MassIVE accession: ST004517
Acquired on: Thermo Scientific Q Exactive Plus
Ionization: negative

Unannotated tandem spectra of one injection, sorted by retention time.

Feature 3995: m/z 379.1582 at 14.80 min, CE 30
51.953: 1%
96.960: 2%
97.869: 1%
99.926: 55%
100.933: 5%
115.921: 26%
116.928: 71%
117.929: 2%
129.895: 1%
239.023: 1%
311.168: 1%
335.170: 2%
361.146: 2%
367.158: 2%
379.158: 100%

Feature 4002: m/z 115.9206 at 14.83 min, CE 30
84.516: 100%
99.307: 94%
99.639: 88%

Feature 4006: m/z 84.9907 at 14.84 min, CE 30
52.204: 13%
68.011: 100%
76.439: 13%

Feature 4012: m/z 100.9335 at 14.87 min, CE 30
53.253: 97%
56.633: 91%
66.156: 99%
68.071: 100%
84.447: 99%

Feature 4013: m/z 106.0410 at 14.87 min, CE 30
67.982: 100%
67.985: 77%

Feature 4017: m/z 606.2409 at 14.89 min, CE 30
55.915: 3%
84.009: 100%
108.994: 2%
164.996: 2%
243.120: 2%
277.169: 2%
361.134: 6%
503.214: 38%
504.214: 4%

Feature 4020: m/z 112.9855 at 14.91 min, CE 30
64.313: 99%
92.276: 100%
99.362: 97%

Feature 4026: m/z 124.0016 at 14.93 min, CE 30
57.486: 94%
59.167: 84%
60.917: 90%
77.689: 100%
82.724: 84%
88.695: 100%

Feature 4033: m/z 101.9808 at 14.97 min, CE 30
50.365: 79%
56.217: 83%
64.287: 79%
70.631: 82%
76.902: 83%
97.438: 100%

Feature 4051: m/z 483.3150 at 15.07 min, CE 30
64.955: 2%
67.961: 6%
67.966: 3%
96.960: 5%
200.792: 2%
255.234: 8%
296.838: 2%
421.185: 2%
483.316: 100%

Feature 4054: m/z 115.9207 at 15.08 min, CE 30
59.255: 36%
67.429: 30%
68.341: 32%
68.369: 100%
68.372: 71%
81.575: 35%
81.581: 36%
82.720: 36%
83.510: 31%
97.437: 40%
97.442: 60%

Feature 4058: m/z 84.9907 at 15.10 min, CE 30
50.994: 85%
54.083: 83%
59.053: 100%
65.078: 78%
65.082: 77%
66.930: 95%
67.048: 82%
68.879: 77%
69.886: 81%
70.956: 83%
71.070: 76%
78.052: 85%
81.054: 91%

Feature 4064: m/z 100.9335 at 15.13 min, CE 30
70.390: 66%
75.591: 69%
79.160: 79%
97.441: 100%
99.232: 73%

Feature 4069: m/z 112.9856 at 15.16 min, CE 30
58.035: 74%
61.889: 79%
66.914: 81%
67.062: 76%
74.018: 87%
75.915: 83%
77.097: 89%
78.065: 91%
82.115: 70%
84.988: 69%
85.049: 100%
85.098: 77%
91.051: 80%
97.087: 76%
98.913: 82%
102.879: 100%
104.921: 74%
107.902: 74%

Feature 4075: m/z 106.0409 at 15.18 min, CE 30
68.957: 87%
72.184: 91%
72.199: 100%

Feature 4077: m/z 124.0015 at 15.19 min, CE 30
57.956: 100%
67.316: 82%
70.631: 87%
97.440: 91%
114.563: 100%

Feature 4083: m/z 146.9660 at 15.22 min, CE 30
61.988: 100%
116.920: 18%
117.919: 51%
123.962: 24%
130.045: 21%

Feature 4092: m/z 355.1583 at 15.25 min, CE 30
70.014: 3%
88.040: 7%
89.891: 2%
99.926: 40%
100.926: 2%
100.933: 5%
113.108: 2%
115.920: 22%
116.928: 85%
117.928: 2%
195.777: 2%
320.915: 2%
325.153: 2%
337.313: 2%
343.158: 4%
355.158: 100%

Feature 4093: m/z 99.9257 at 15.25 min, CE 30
72.993: 1%
99.926: 100%

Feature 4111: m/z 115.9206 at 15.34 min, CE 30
72.673: 90%
84.158: 100%
88.829: 94%
105.969: 89%

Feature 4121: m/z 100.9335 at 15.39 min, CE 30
51.997: 97%
64.275: 92%
67.333: 96%
74.005: 100%
91.447: 100%

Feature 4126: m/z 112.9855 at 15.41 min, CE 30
51.140: 100%
55.600: 92%
57.596: 96%

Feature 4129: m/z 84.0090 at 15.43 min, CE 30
70.498: 57%
84.009: 100%

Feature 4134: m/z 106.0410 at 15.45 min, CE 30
52.095: 90%
53.826: 86%
54.224: 97%
54.966: 100%
58.683: 93%
102.653: 91%

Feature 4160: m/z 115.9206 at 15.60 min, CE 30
83.187: 85%
91.997: 81%
97.440: 100%
102.604: 75%

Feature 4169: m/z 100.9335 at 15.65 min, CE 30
53.199: 100%
69.673: 83%
84.462: 93%
97.442: 100%
98.758: 99%

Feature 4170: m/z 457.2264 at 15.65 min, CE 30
99.927: 3%
100.934: 6%
115.921: 100%
128.959: 3%
172.954: 5%
293.009: 3%
457.230: 4%

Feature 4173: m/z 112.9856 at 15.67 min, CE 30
57.042: 80%
80.328: 87%
109.484: 95%
110.922: 100%

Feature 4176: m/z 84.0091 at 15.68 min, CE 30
59.090: 44%
84.009: 100%

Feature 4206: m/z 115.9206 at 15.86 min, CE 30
62.228: 50%
69.631: 100%
71.938: 47%
77.541: 48%
90.062: 47%
98.103: 74%

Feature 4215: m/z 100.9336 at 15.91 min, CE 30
51.583: 100%
81.694: 94%
84.239: 81%
84.244: 91%

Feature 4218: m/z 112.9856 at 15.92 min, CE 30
54.824: 100%
65.814: 93%
69.309: 83%
70.774: 95%
78.267: 94%
78.457: 89%
79.051: 83%
89.472: 94%

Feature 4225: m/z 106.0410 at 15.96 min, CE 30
50.966: 63%
52.929: 66%
54.922: 80%
62.049: 71%
63.023: 100%
66.941: 79%
68.020: 71%
78.013: 77%
91.122: 71%
96.109: 72%
103.957: 92%
104.064: 68%

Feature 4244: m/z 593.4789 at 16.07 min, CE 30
65.945: 5%
78.890: 1%
79.925: 1%
153.920: 1%
160.961: 1%
164.920: 1%
277.218: 2%
295.227: 2%
297.244: 3%
315.254: 3%
333.166: 1%
485.079: 1%
513.469: 2%
557.454: 2%
575.467: 9%
576.473: 1%
593.479: 100%

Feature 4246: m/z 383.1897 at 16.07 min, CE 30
78.048: 3%
99.926: 51%
100.933: 4%
115.921: 24%
116.928: 76%
135.004: 3%
356.331: 3%
371.192: 4%
383.190: 100%

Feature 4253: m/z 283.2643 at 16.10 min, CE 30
64.294: 1%
73.579: 1%
80.414: 1%
256.762: 1%
265.373: 1%
267.732: 1%
283.264: 100%

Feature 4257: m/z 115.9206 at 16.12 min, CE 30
50.596: 100%
51.133: 90%
62.069: 89%
63.905: 96%
80.135: 88%
103.636: 93%
104.946: 94%

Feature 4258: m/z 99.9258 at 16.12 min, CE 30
61.901: 1%
70.008: 1%
82.088: 1%
99.926: 100%

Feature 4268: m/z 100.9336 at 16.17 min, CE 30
51.601: 94%
56.822: 93%
83.315: 84%
89.135: 100%
90.411: 95%

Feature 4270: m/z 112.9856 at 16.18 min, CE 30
59.829: 88%
63.929: 100%

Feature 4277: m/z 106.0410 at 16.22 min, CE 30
67.248: 96%
80.590: 87%
89.249: 100%

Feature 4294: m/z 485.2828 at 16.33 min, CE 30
53.923: 6%
67.956: 13%
68.063: 2%
116.979: 2%
189.864: 2%
201.817: 2%
485.283: 100%

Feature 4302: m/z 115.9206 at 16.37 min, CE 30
55.202: 90%
61.953: 89%
70.660: 97%
79.517: 91%
98.802: 100%

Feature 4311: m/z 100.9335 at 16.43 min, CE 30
56.559: 84%
62.321: 100%
82.391: 93%

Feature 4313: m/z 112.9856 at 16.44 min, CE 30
61.920: 83%
76.956: 100%
99.314: 85%

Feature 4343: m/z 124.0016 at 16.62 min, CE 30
50.450: 88%
56.324: 75%
57.778: 79%
78.520: 76%
82.407: 84%
87.871: 92%
88.236: 83%
97.184: 100%
97.442: 80%

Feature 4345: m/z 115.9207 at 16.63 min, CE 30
54.928: 89%
60.450: 86%
69.593: 90%
70.755: 100%
78.150: 90%

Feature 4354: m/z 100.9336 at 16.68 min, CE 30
57.295: 95%
68.468: 99%
86.926: 100%
87.505: 98%
98.586: 96%

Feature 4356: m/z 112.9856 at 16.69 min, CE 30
52.087: 85%
66.450: 92%
69.256: 100%
101.870: 96%

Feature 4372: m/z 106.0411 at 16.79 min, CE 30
51.345: 15%
55.636: 20%
67.790: 60%
67.794: 100%
89.175: 18%
92.862: 18%
97.437: 62%
97.444: 29%
99.862: 17%

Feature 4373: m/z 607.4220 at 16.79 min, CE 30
70.629: 100%
82.144: 76%
101.175: 68%
105.332: 78%
132.083: 90%
164.175: 75%
438.598: 79%
558.144: 80%

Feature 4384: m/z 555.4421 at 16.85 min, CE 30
113.941: 3%
421.038: 4%
505.773: 3%
537.435: 7%
555.442: 100%

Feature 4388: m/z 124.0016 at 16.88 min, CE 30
50.159: 84%
66.455: 100%
73.546: 99%
76.330: 98%
80.414: 94%
99.448: 99%

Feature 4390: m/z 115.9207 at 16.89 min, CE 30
52.938: 91%
102.969: 100%

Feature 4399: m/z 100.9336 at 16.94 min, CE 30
52.157: 100%
53.461: 67%
61.014: 75%
61.585: 99%
62.269: 74%
63.182: 76%
97.982: 86%

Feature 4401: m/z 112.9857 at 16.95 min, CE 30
52.321: 94%
60.921: 90%
63.896: 95%
65.520: 82%
83.270: 100%

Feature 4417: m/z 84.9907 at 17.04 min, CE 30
51.956: 82%
54.045: 70%
54.609: 76%
64.419: 87%
70.627: 100%

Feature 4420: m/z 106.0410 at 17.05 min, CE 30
53.719: 100%
60.548: 96%
63.781: 95%
83.509: 98%
92.590: 97%
97.440: 97%

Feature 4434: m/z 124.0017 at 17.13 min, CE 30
55.490: 63%
97.440: 100%
97.956: 64%

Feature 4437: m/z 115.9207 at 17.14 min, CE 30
50.956: 95%
58.636: 100%
71.848: 93%
92.784: 84%

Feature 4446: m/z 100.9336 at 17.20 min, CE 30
50.921: 91%
50.998: 77%
51.992: 100%
68.007: 82%
70.043: 77%
82.070: 85%
82.111: 88%
96.060: 81%

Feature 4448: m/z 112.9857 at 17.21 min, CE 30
60.000: 95%
72.434: 100%
97.441: 93%

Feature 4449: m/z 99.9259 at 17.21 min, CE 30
54.555: 1%
56.876: 1%
60.928: 1%
72.993: 1%
81.299: 1%
99.926: 100%

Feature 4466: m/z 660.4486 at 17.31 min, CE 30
65.007: 4%
84.009: 100%
111.920: 4%
116.888: 4%
159.039: 4%
166.845: 4%
177.111: 4%
223.050: 5%
270.740: 4%
280.321: 4%
494.591: 5%

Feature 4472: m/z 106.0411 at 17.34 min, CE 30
58.154: 59%
64.672: 69%
70.629: 100%
80.419: 76%

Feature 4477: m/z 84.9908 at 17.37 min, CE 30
58.995: 91%
70.460: 100%

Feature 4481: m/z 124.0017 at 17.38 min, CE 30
80.770: 72%
91.573: 81%
95.155: 80%
105.246: 90%
105.522: 92%
118.246: 100%

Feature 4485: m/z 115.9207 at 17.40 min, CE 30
105.299: 100%
111.964: 94%

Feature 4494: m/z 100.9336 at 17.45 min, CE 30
51.559: 100%
52.139: 97%
65.293: 97%
66.751: 94%

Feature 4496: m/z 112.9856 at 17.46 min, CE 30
52.789: 98%
101.431: 100%

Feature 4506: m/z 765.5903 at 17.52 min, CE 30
85.062: 3%
85.067: 5%
355.265: 4%
469.764: 3%
658.286: 3%
765.590: 100%

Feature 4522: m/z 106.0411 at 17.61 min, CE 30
74.135: 100%

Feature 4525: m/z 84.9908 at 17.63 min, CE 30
56.552: 100%
59.261: 87%
73.625: 93%

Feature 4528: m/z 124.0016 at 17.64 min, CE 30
55.829: 100%
73.555: 98%
